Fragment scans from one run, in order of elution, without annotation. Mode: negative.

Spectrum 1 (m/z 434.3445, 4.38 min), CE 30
| m/z | rel. int. |
|---|---|
| 147.0449 | 21 |
| 164.0715 | 100 |
| 164.1528 | 3 |
| 206.0821 | 45 |
| 225.1497 | 4 |
| 227.1284 | 6 |
| 356.1872 | 4 |
| 374.1982 | 5 |
| 416.2096 | 3 |

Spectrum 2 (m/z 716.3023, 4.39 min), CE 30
| m/z | rel. int. |
|---|---|
| 517.2188 | 21 |
| 546.1864 | 28 |
| 547.1970 | 36 |
| 560.2078 | 20 |
| 561.2085 | 60 |
| 593.2268 | 26 |
| 608.2574 | 40 |
| 640.2839 | 47 |
| 652.2533 | 19 |
| 684.2728 | 100 |
| 689.2647 | 22 |

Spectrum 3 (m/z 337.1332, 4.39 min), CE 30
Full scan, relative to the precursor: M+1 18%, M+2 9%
| m/z | rel. int. |
|---|---|
| 197.1527 | 100 |

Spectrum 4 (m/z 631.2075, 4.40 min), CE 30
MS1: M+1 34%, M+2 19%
| m/z | rel. int. |
|---|---|
| 155.0354 | 6 |
| 161.0253 | 12 |
| 173.0462 | 48 |
| 179.0343 | 9 |
| 215.1648 | 18 |
| 295.1237 | 12 |
| 389.2184 | 100 |
| 451.1623 | 16 |
| 469.1766 | 34 |
| 585.2004 | 6 |
| 613.2006 | 7 |
| 631.2084 | 83 |

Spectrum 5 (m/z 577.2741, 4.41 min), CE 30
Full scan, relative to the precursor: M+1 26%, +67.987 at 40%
| m/z | rel. int. |
|---|---|
| 133.0308 | 6 |
| 160.9870 | 5 |
| 161.0243 | 100 |
| 173.0445 | 5 |
| 179.0356 | 13 |
| 191.0579 | 6 |
| 531.2838 | 10 |
| 577.2667 | 64 |

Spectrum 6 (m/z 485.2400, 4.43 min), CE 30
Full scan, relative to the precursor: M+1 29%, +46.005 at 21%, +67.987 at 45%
| m/z | rel. int. |
|---|---|
| 161.0278 | 100 |

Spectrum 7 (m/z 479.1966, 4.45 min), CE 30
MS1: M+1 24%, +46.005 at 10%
| m/z | rel. int. |
|---|---|
| 177.0410 | 26 |
| 213.0117 | 5 |
| 256.9996 | 33 |
| 479.1949 | 100 |

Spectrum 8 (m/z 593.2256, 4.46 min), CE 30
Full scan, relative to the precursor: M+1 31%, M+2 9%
| m/z | rel. int. |
|---|---|
| 133.0296 | 8 |
| 135.0459 | 9 |
| 161.0240 | 100 |
| 179.0333 | 16 |
| 507.2240 | 4 |
| 549.2347 | 60 |
| 549.6844 | 4 |

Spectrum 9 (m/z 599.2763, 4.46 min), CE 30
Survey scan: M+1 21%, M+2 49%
| m/z | rel. int. |
|---|---|
| 599.2762 | 100 |
| 599.4373 | 2 |

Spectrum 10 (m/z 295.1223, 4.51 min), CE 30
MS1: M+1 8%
| m/z | rel. int. |
|---|---|
| 215.1656 | 100 |

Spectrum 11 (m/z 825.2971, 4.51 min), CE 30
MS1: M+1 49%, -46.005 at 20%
| m/z | rel. int. |
|---|---|
| 229.0120 | 11 |
| 295.0607 | 16 |
| 337.1648 | 16 |
| 339.0514 | 100 |
| 379.1758 | 10 |
| 737.3218 | 13 |

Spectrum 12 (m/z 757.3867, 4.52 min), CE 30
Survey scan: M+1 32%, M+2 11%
| m/z | rel. int. |
|---|---|
| 315.1348 | 6 |
| 431.2635 | 5 |
| 447.4189 | 2 |
| 544.1737 | 8 |
| 593.3196 | 12 |
| 739.3736 | 6 |
| 757.3873 | 100 |

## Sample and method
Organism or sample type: Ipomoea batatas
Acquired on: Shimadzu LCMS-9030
Preparation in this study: Leaves ground in liquid nitrogen, extracted with 80% ice-cold methanol, sonicated, centrifuged, filtered (0.22 µm). Reversed-phase C18 UHPLC, Shimadzu LCMS-9030 qTOF, negative mode.
Extract: 80% methanol
Method: reversed-phase C18, negative mode, Shimadzu LCMS-9030 qTOF
Strain: Jane
Material: leaves
Sample: sample source: leaves Biological Replication
Project: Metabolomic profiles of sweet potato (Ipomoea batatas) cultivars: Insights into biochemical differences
